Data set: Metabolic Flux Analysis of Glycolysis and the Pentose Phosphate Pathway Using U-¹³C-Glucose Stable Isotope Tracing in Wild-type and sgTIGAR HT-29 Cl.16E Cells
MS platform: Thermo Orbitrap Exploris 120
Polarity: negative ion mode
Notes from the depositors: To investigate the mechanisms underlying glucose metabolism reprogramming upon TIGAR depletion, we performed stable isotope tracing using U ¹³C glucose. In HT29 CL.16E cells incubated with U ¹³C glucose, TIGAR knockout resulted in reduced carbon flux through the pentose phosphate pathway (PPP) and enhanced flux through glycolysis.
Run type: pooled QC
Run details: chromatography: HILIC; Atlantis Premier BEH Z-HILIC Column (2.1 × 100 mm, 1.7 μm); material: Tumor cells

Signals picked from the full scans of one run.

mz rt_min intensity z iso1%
282.9757 4.38 3.1e5 - -
641.0904 4.38 2.9e5 - -
493.0545 4.38 2.8e5 - -
299.0061 4.38 2.2e5 - -
955.9876 4.39 6.3e5 - -
1020.0841 4.39 2.2e5 - -
610.9878 4.39 2.2e5 - -
529.0378 4.40 3.3e5 - -
961.0010 4.40 2.3e5 - -
937.0021 4.40 2.1e5 - -
908.0197 4.40 2.1e5 - -
305.0789 4.41 6.2e5 - -
967.9683 4.41 5.8e5 - -
997.4904 4.41 4.7e5 - -
472.0037 4.41 4.6e5 - -
992.9956 4.41 2.8e5 - -
492.0510 4.41 1.4e6 - -
926.9671 4.41 7.8e5 - -
914.9862 4.41 6.7e5 - -
1008.9697 4.41 6.7e5 - -
328.0449 4.41 5.0e5 - -
1009.4724 4.41 2.1e5 - -
828.9891 4.41 1.9e5 - -
873.9849 4.42 7.1e5 1 36
223.0282 4.42 5.9e5 - -
778.9921 4.42 3.0e5 - -
100.0404 4.42 2.7e5 - -
739.5015 4.42 2.6e5 - -
984.0693 4.42 2.5e5 - -
738.0601 4.42 9.5e5 - -
791.9818 4.42 6.1e5 2 59
800.0154 4.42 2.1e5 - -
797.0171 4.42 2.0e5 - -
820.0633 4.42 7.3e5 1 31
732.0158 4.42 5.2e5 - -
927.4682 4.42 2.3e5 - -
956.4890 4.42 2.2e5 - -
905.0107 4.42 2.0e5 - -
574.0540 4.43 1.2e6 - -
874.4864 4.43 3.9e5 - -
879.5459 4.43 2.3e5 - -
799.9687 4.43 2.2e5 - -
143.0216 4.43 1.2e6 - -
750.9803 4.43 5.3e5 - -
902.0665 4.43 4.5e5 1 33
885.9651 4.43 4.1e5 - -
833.4849 4.43 3.8e5 2 52
709.9784 4.43 3.5e5 - -
751.4816 4.43 2.1e5 - -
739.0635 4.43 2.1e5 - -
203.0232 4.43 2.1e5 - -
910.9929 4.43 2.0e5 - -
934.9537 4.43 1.9e5 - -
979.9484 4.44 2.0e5 - -
897.9462 4.44 1.9e5 - -
672.9706 4.44 4.1e5 - -
860.9949 4.44 3.4e5 - -
968.4695 4.44 1.9e5 - -
143.9914 4.45 1.6e6 - -
225.9945 4.45 5.6e5 - -
168.9894 4.45 5.1e5 - -
758.9672 4.45 2.3e5 - -
881.9716 4.45 2.3e5 - -
84.9907 4.45 2.1e5 - -
305.0347 4.45 3.6e5 - -
554.0069 4.46 6.6e5 - -
112.0517 4.46 4.9e5 - -
762.9606 4.46 2.7e5 2 51
803.9623 4.46 2.7e5 - -
836.9764 4.47 3.0e5 - -
696.9891 4.47 2.3e5 - -
938.9472 4.47 2.0e5 - -
114.0561 4.47 5.6e5 - -
844.9638 4.47 4.6e5 1 30
143.9914 4.48 1.5e6 - -
590.9674 4.48 2.1e5 - -
525.1437 4.48 1.9e5 - -
754.9734 4.48 3.9e5 - -
235.9737 4.48 2.2e5 - -
811.9493 4.49 2.1e5 - -
217.0030 4.49 6.6e5 - -
113.0244 4.49 2.6e5 - -
443.1407 4.50 5.4e5 1 22
281.0878 4.50 2.3e5 - -
165.0403 4.50 6.1e5 - -
506.1363 4.50 2.7e5 1 29
119.0170 4.51 1.3e6 1 4
484.0401 4.51 1.1e6 1 16
566.0432 4.51 8.9e5 1 15
648.0463 4.51 8.1e5 1 18
754.0105 4.51 5.3e5 1 17
672.0076 4.51 5.1e5 1 11
730.0496 4.51 3.7e5 - -
836.0138 4.51 3.3e5 1 39
918.0167 4.51 2.8e5 1 22
187.0976 4.51 2.5e5 - -
302.0647 4.51 2.2e5 - -
320.0340 4.51 1.6e6 1 7
402.0370 4.51 1.6e6 1 10
590.0045 4.51 2.7e5 - -
238.0309 4.52 8.9e5 1 6
177.0404 4.52 5.0e5 - -
687.0184 4.52 3.6e5 1 20
769.0216 4.52 3.1e5 1 33
745.0604 4.52 2.4e5 1 36
851.0246 4.52 2.0e5 1 32
154.9474 4.52 1.4e6 - -
172.9579 4.52 1.2e6 - -
259.0911 4.52 1.1e6 1 8
178.9837 4.52 9.4e5 - -
663.0572 4.52 4.9e5 1 21
161.0455 4.52 4.3e5 - -
760.0712 4.52 2.7e5 - -
222.0303 4.52 2.1e5 - -
605.0153 4.52 2.1e5 - -
261.0527 4.53 1.3e6 1 11
335.0449 4.53 8.8e5 1 13
249.0163 4.53 8.1e5 1 18
581.0541 4.53 7.2e5 1 17
678.0679 4.53 5.3e5 1 16
784.0325 4.53 3.7e5 - -
702.0292 4.53 3.5e5 - -
85.0295 4.53 2.7e5 - -
299.0081 4.53 2.7e5 - -
881.0468 4.53 2.2e5 - -
131.9834 4.53 2.1e5 - -
417.0480 4.53 1.0e6 1 12
341.1089 4.53 7.2e5 - -
292.0651 4.53 6.5e5 - -
596.0650 4.53 5.9e5 1 22
83.0251 4.53 4.3e5 - -
134.0472 4.53 3.9e5 - -
129.0194 4.53 3.6e5 - -
799.0434 4.53 3.1e5 1 26
775.0821 4.53 2.9e5 - -
416.1407 4.53 2.8e5 1 20
422.1781 4.53 2.5e5 - -
866.0357 4.53 2.3e5 - -
135.0299 4.54 1.3e6 1 5
75.0281 4.54 1.3e6 - -
499.0511 4.54 7.6e5 - -
514.0619 4.54 7.0e5 1 10
432.0588 4.54 5.7e5 - -
253.0418 4.54 5.0e5 - -
350.0558 4.54 3.8e5 - -
693.0790 4.54 3.7e5 - -
124.0074 4.54 3.1e5 - -
256.9611 4.54 2.8e5 - -
717.0402 4.54 2.8e5 - -
298.1297 4.54 2.7e5 - -
197.9939 4.54 2.6e5 - -
71.0139 4.54 2.5e5 - -
75.0218 4.54 2.3e5 - -
529.0726 4.54 2.2e5 - -
198.9912 4.54 2.1e5 - -
119.0350 4.54 1.9e5 - -
178.9838 4.54 1.1e6 - -
177.0404 4.54 8.3e5 1 14
75.0087 4.54 6.1e5 - -
251.0762 4.54 5.8e5 - -
152.9959 4.54 5.3e5 - -
342.0571 4.54 5.1e5 - -
72.0091 4.54 3.5e5 - -
611.0757 4.54 3.3e5 - -
295.1024 4.54 2.1e5 - -
89.0244 4.55 1.1e6 1 5
280.0286 4.55 7.6e5 1 10
155.0656 4.55 5.5e5 - -
232.9247 4.55 3.3e5 - -
157.0312 4.55 3.0e5 - -
460.1673 4.55 2.9e5 1 28
327.0463 4.55 2.5e5 - -
93.0458 4.55 2.3e5 - -
211.0013 4.55 1.1e6 1 7
185.0544 4.55 9.2e5 - -
404.1046 4.55 6.8e5 - -
330.0209 4.55 2.7e5 - -
209.1547 4.55 2.7e5 - -
137.0357 4.55 2.6e5 - -
173.9575 4.55 2.1e5 - -
89.0244 4.56 1.3e6 1 4
179.0561 4.56 7.5e5 - -
112.9856 4.56 5.2e5 - -
101.0244 4.56 2.8e5 - -
293.0044 4.56 2.1e5 - -
431.0636 4.56 1.9e5 - -
170.0435 4.56 8.7e5 1 8
269.0878 4.56 3.4e5 - -
229.0806 4.56 2.5e5 - -
173.0180 4.56 2.3e5 - -
286.1021 4.57 1.2e6 - -
487.1782 4.57 3.5e5 1 26
256.0915 4.57 3.5e5 - -
85.0043 4.57 4.8e5 - -
332.0836 4.57 2.3e5 - -
146.0590 4.57 2.0e5 - -
128.0353 4.58 1.2e6 1 7
109.0408 4.58 7.4e5 - -
322.1133 4.58 4.6e5 - -
167.0438 4.59 5.7e5 - -
391.0711 4.59 3.0e5 - -
309.0681 4.59 2.6e5 - -
212.0289 4.59 2.2e5 - -
331.0500 4.59 2.2e5 - -
249.0468 4.59 3.0e5 - -
743.0447 4.59 2.0e5 - -
413.0530 4.60 3.8e5 1 15
473.0742 4.60 3.3e5 - -
495.0562 4.60 2.8e5 1 21
637.0805 4.60 2.2e5 1 25
555.0772 4.60 2.6e5 1 23
577.0591 4.60 2.2e5 1 22
223.0200 4.60 1.9e6 1 8
142.0203 4.60 1.1e6 - -
469.0292 4.61 1.1e6 1 14
551.0324 4.61 8.7e5 1 17
738.9999 4.62 4.1e5 - -
821.0030 4.62 2.7e5 1 19
142.0206 4.63 8.8e5 - -
715.0385 4.63 2.1e5 - -
574.9936 4.63 5.3e5 1 16
509.0217 4.63 3.0e5 1 13
656.9967 4.64 6.0e5 1 20
143.9915 4.64 5.2e5 - -
345.0155 4.64 2.8e5 - -
427.0186 4.64 2.3e5 - -
633.0355 4.64 5.5e5 - -
410.9873 4.64 4.2e5 1 14
492.9905 4.64 3.6e5 1 13
116.9725 4.64 3.1e5 - -
672.9706 4.64 2.0e5 1 19
116.9286 4.65 9.9e5 - -
194.9058 4.65 3.4e5 - -
160.9355 4.65 2.4e5 - -
171.0063 4.66 5.5e5 - -
137.0357 4.66 8.2e5 - -
563.0112 4.66 4.9e5 1 19
832.0964 4.66 2.9e5 1 26
378.1518 4.66 2.1e5 - -
177.0405 4.67 6.7e5 - -
481.0081 4.67 6.1e5 - -
176.0441 4.67 4.7e5 - -
399.0050 4.67 4.2e5 - -
136.0517 4.67 3.6e5 - -
645.0144 4.67 3.6e5 - -
286.1021 4.67 3.6e5 - -
158.9391 4.67 2.5e5 - -
259.0129 4.67 2.4e5 - -
88.0404 4.67 1.3e6 - -
234.9989 4.67 4.7e5 - -
322.1134 4.67 3.0e5 - -
89.0244 4.68 1.3e6 - -
319.0912 4.68 1.2e6 1 8
135.0299 4.68 1.2e6 1 6
480.1228 4.68 1.1e6 1 14
152.9958 4.68 1.0e6 1 5
295.1024 4.68 8.3e5 1 10
137.0357 4.68 8.2e5 1 10
259.0911 4.68 6.9e5 1 13
562.1259 4.68 6.8e5 1 24
175.0724 4.68 3.9e5 - -
656.1079 4.68 3.4e5 1 23
253.0095 4.68 3.1e5 - -
109.0408 4.68 2.4e5 - -
147.0299 4.68 2.0e5 - -
113.0357 4.68 1.2e6 - -
737.2258 4.68 8.9e5 1 30
142.0203 4.68 8.4e5 - -
75.0088 4.68 7.0e5 - -
93.0458 4.68 6.2e5 - -
168.0431 4.68 5.0e5 - -
331.1137 4.68 4.6e5 1 18
164.0387 4.68 4.5e5 - -
644.1289 4.68 3.9e5 1 13
819.2290 4.68 3.9e5 1 33
375.1537 4.68 3.5e5 1 28
110.0724 4.68 2.7e5 - -
901.2318 4.68 2.3e5 1 25
595.2015 4.68 2.3e5 - -
281.1078 4.68 2.3e5 - -
201.0710 4.68 2.2e5 - -
356.9944 4.68 2.0e5 - -
155.0462 4.68 1.9e5 - -
293.1758 4.68 1.9e5 - -
171.0064 4.69 1.0e6 - -
202.0788 4.69 1.0e6 - -
655.2226 4.69 9.4e5 1 27
168.9894 4.69 5.2e5 - -
130.0874 4.69 4.1e5 - -
257.0431 4.69 3.4e5 - -
830.3225 4.69 3.3e5 1 38
129.0194 4.69 3.1e5 - -
155.0593 4.69 2.9e5 - -
197.0220 4.69 2.9e5 - -
243.0769 4.69 2.7e5 - -
411.1650 4.69 2.7e5 - -
274.9915 4.69 2.5e5 - -
574.1049 4.69 2.1e5 - -
573.2195 4.69 1.5e6 1 19
299.1016 4.69 6.2e5 1 8
114.0197 4.69 6.1e5 - -
428.2150 4.69 5.8e5 1 20
216.0238 4.69 5.2e5 - -
912.3253 4.69 4.0e5 1 23
784.1501 4.69 3.5e5 1 33
209.1547 4.69 3.4e5 - -
388.1490 4.69 3.0e5 - -
428.1092 4.69 2.3e5 - -
197.0552 4.69 2.0e5 - -
677.2044 4.69 1.9e5 - -
189.0129 4.70 1.9e6 - -
272.0864 4.70 8.4e5 1 8
78.9590 4.70 7.0e5 - -
228.0642 4.70 6.5e5 - -
203.0866 4.70 5.0e5 - -
184.0591 4.70 4.1e5 - -
95.0251 4.70 2.9e5 - -
324.0830 4.70 2.8e5 - -
186.0383 4.70 1.1e6 - -
72.0091 4.70 1.0e6 - -
142.0203 4.70 7.3e5 - -
203.0822 4.70 1.9e5 - -
84.0455 4.70 2.3e5 - -
435.5700 4.70 2.1e5 - -
361.1381 4.71 1.8e6 1 10
322.0756 4.71 2.3e5 - -
298.0310 4.71 2.1e5 - -
607.1473 4.71 2.3e5 - -
144.0279 4.72 4.9e5 - -
487.1781 4.72 2.4e5 - -
526.0295 4.72 2.3e5 - -
446.1515 4.72 1.9e6 1 15
135.0303 4.73 5.0e5 - -
350.0445 4.73 4.4e5 1 10
268.0415 4.73 3.1e5 - -
341.1089 4.73 2.7e5 - -
377.0856 4.73 3.7e5 - -
477.0690 4.73 3.4e5 - -
395.0660 4.73 2.7e5 - -
559.0721 4.74 2.9e5 1 12
161.9939 4.74 2.4e5 - -
641.0749 4.74 1.9e5 - -
186.0384 4.74 1.9e6 - -
520.1883 4.74 9.2e5 1 22
514.0506 4.74 4.1e5 1 13
596.0539 4.74 2.4e5 - -
87.0087 4.75 5.4e5 - -
432.0476 4.75 4.7e5 1 16
130.0874 4.75 3.6e5 - -
146.9660 4.75 1.8e6 - -
415.1457 4.75 9.4e5 1 17
194.9058 4.75 3.7e5 - -
451.1224 4.75 2.4e5 1 23
180.0594 4.76 3.5e5 - -
475.1669 4.76 3.3e5 1 23
478.1414 4.76 1.2e6 1 19
143.9914 4.77 3.2e5 - -
404.1045 4.78 1.0e6 1 16
177.0405 4.78 5.0e5 - -
390.1018 4.78 3.8e5 1 15
71.0138 4.78 2.1e5 - -
393.0763 4.78 2.4e5 - -
169.0118 4.78 2.3e5 - -
280.1038 4.79 8.1e5 1 18
125.0244 4.79 4.5e5 - -
220.0827 4.79 3.0e5 - -
222.0619 4.79 2.3e5 - -
160.0615 4.79 5.8e5 1 10
101.0244 4.79 4.5e5 - -
284.0987 4.79 4.4e5 1 11
193.0353 4.79 3.3e5 - -
71.0138 4.79 3.1e5 - -
345.0155 4.79 2.9e5 - -
359.1195 4.79 9.9e5 1 17
117.0194 4.79 8.8e5 1 7
89.0244 4.79 7.5e5 - -
159.0299 4.79 6.7e5 1 10
367.1053 4.79 6.0e5 1 17
99.0088 4.79 5.5e5 - -
85.0295 4.79 5.4e5 - -
551.0324 4.79 4.4e5 1 23
290.0882 4.79 4.4e5 1 20
170.0459 4.79 3.3e5 - -
196.0544 4.79 3.3e5 - -
119.0350 4.79 3.1e5 - -
133.0143 4.79 3.0e5 - -
103.0037 4.79 2.5e5 - -
366.1088 4.79 2.0e5 - -
88.0404 4.80 9.1e5 - -
177.0405 4.80 8.9e5 1 7
112.9856 4.80 4.7e5 - -
410.9874 4.80 4.3e5 - -
738.9998 4.80 3.4e5 1 26
633.0354 4.80 3.2e5 - -
97.0295 4.80 2.7e5 - -
118.9926 4.80 2.5e5 - -
672.9707 4.80 2.4e5 - -
147.0299 4.80 2.2e5 - -
72.9931 4.80 2.2e5 - -
574.9936 4.80 4.4e5 1 16
